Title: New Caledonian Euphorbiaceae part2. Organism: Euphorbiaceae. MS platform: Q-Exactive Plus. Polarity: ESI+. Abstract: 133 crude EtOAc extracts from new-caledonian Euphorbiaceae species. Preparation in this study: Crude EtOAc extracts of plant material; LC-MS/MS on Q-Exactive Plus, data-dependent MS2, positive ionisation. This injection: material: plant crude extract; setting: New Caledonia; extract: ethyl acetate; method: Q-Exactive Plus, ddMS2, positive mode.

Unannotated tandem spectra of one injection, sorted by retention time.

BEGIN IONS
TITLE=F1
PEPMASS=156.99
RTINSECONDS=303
74.9381 30
78.9975 9
92.9485 10
97.0079 15
106.9922 45
115.9643 100
125.0026 49
133.9746 17
END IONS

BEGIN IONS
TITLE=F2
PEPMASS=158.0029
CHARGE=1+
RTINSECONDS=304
55.9351 9
74.9381 11
76.9335 4
78.9975 17
92.9484 3
97.0080 30
102.0917 4
106.9922 91
115.9643 29
117.9597 14
125.0026 100
128.9508 11
133.9746 5
135.9454 6
END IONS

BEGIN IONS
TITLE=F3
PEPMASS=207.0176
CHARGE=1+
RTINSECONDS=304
115.9643 100
133.9747 21
174.9851 6
184.9691 30
END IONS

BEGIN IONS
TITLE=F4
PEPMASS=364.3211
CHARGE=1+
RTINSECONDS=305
57.0705 4
86.0604 3
88.0760 7
91.0546 100
102.0919 4
118.0863 5
242.2478 13
254.2474 3
256.2632 51
257.2663 3
272.2582 32
364.3207 27
END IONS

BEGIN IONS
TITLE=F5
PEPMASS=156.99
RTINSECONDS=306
74.9381 31
78.9975 10
92.9485 9
97.0080 17
106.9922 46
115.9643 100
125.0026 54
133.9747 17
END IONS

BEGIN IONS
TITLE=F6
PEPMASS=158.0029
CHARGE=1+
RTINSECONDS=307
55.9351 8
74.9380 13
76.9334 5
78.9975 17
92.9483 4
97.0079 32
102.0916 4
106.9922 92
115.9642 34
117.9596 16
125.0025 100
128.9507 11
133.9745 5
135.9453 6
END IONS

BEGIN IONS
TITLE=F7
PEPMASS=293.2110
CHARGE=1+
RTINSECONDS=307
69.0704 25
81.0702 37
93.0701 28
95.0859 31
105.0698 18
107.0858 30
131.0857 25
133.1011 31
145.1012 13
147.1169 36
151.1113 21
163.1120 27
275.2004 48
293.2103 100
END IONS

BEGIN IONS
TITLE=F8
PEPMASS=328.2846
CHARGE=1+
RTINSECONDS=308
56.0502 3
60.0450 10
74.0605 100
81.0706 6
END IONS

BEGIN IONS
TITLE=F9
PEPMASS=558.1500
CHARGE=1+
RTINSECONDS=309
64.8988 10
153.0180 100
154.0213 13
167.0337 59
168.0371 6
185.0440 9
265.0864 6
END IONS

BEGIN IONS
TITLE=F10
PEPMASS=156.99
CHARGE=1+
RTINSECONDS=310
74.9380 32
78.9975 9
92.9484 10
97.0079 16
106.9922 44
115.9642 100
125.0025 48
133.9745 18
END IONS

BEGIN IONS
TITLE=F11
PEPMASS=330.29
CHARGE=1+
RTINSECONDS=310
56.0502 4
60.0451 15
74.0606 100
75.0639 21
END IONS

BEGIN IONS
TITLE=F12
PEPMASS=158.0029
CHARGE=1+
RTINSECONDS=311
55.9351 8
74.9381 12
76.9336 5
78.9976 19
92.9485 4
97.0080 32
102.0918 4
106.9923 93
115.9644 32
117.9598 16
125.0027 100
128.9510 10
133.9747 5
135.9454 5
END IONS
